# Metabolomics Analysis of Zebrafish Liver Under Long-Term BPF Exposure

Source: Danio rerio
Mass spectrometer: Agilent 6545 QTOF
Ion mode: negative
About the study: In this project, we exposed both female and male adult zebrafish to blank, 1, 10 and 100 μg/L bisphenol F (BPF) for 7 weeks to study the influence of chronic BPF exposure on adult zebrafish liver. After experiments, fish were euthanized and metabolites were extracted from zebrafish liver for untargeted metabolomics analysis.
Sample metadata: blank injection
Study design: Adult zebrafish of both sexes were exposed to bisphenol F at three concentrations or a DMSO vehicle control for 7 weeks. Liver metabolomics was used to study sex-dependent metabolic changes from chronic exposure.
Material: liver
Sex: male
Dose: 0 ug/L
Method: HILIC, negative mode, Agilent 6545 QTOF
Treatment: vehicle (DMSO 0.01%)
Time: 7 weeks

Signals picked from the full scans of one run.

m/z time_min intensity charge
228.0 1.83 2.2e3 -
517.3 1.83 2.1e3 -
87.0 1.83 5.5e2 -
556.3 1.85 2.9e4 1
547.3 1.85 2.2e4 1
452.3 1.85 8.7e3 -
480.3 1.85 4.9e3 -
524.3 1.85 2.1e3 -
129.0 1.85 1.6e3 -
115.1 1.85 1.1e3 -
248.1 1.85 7.8e2 -
264.1 1.85 7.3e2 -
514.3 1.87 7.9e4 1
91.0 1.87 8.5e3 -
101.1 1.87 1.6e3 -
256.2 1.87 4.0e2 -
284.3 1.87 3.8e2 -
117.1 1.88 5.0e2 -
121.0 1.90 9.9e2 -
96.0 1.93 9.7e2 -
87.0 1.93 4.3e2 -
281.1 1.95 7.3e2 -
157.1 1.95 6.0e2 -
81.0 1.95 4.2e2 -
134.0 1.97 2.6e3 -
325.2 1.97 7.8e2 -
97.0 1.97 5.2e2 -
280.1 1.98 1.1e3 -
465.3 2.02 4.3e2 -
101.0 2.03 3.8e2 -
498.3 2.05 5.1e2 -
97.0 2.07 6.5e2 -
408.0 2.08 1.6e3 -
101.1 2.08 4.0e2 -
234.1 2.10 7.6e3 1
145.0 2.12 2.2e3 -
311.2 2.16 9.4e2 -
111.0 2.18 1.5e3 -
228.1 2.18 6.2e2 -
143.1 2.20 5.6e2 -
83.0 2.21 1.3e3 -
87.0 2.21 5.9e2 -
89.0 2.21 4.2e2 -
111.0 2.23 1.1e3 -
123.9 2.23 4.9e2 -
85.0 2.23 4.0e2 -
97.0 2.26 5.8e2 -
77.0 2.28 9.2e2 -
208.9 2.28 6.5e2 -
92.0 2.28 5.3e2 -
173.0 2.30 3.4e3 1
210.0 2.30 7.0e2 -
155.0 2.31 6.3e2 -
539.3 2.31 5.9e2 -
157.1 2.31 5.7e2 -
97.0 2.33 5.2e2 -
343.1 2.33 3.5e2 -
311.2 2.35 1.0e3 -
232.9 2.35 5.3e2 -
186.1 2.36 4.6e2 -
103.0 2.38 1.2e3 -
143.1 2.38 4.2e2 -
221.1 2.41 6.3e2 -
87.0 2.43 4.9e2 -
336.9 2.45 1.3e3 -
350.2 2.45 4.3e2 -
537.2 2.46 4.7e2 -
485.1 2.46 3.9e2 -
256.2 2.50 3.6e2 -
311.2 2.51 9.1e2 -
157.1 2.56 5.7e2 -
143.1 2.58 4.9e2 -
105.9 2.58 3.8e2 -
258.0 2.60 2.0e3 -
432.0 2.61 6.1e2 -
236.0 2.66 1.9e3 -
273.1 2.66 5.9e2 -
115.1 2.68 7.5e2 -
147.0 2.68 4.6e2 -
339.9 2.68 3.6e2 -
89.0 2.70 3.7e2 -
143.1 2.73 4.4e2 -
272.9 2.79 4.6e2 -
357.1 2.83 6.7e2 -
134.0 2.84 1.6e3 -
89.0 2.84 7.2e2 -
117.0 2.89 1.3e3 -
221.0 2.91 2.0e3 -
89.0 2.93 1.1e3 -
91.0 2.93 1.0e3 -
256.2 2.93 4.1e2 -
263.0 2.94 2.0e3 -
395.0 2.94 5.3e2 -
340.0 2.96 7.9e2 -
166.0 2.98 1.2e4 1
87.0 3.01 5.2e2 -
97.0 3.06 5.8e2 -
143.1 3.08 4.9e2 -
196.0 3.09 9.2e2 -
143.1 3.13 4.7e2 -
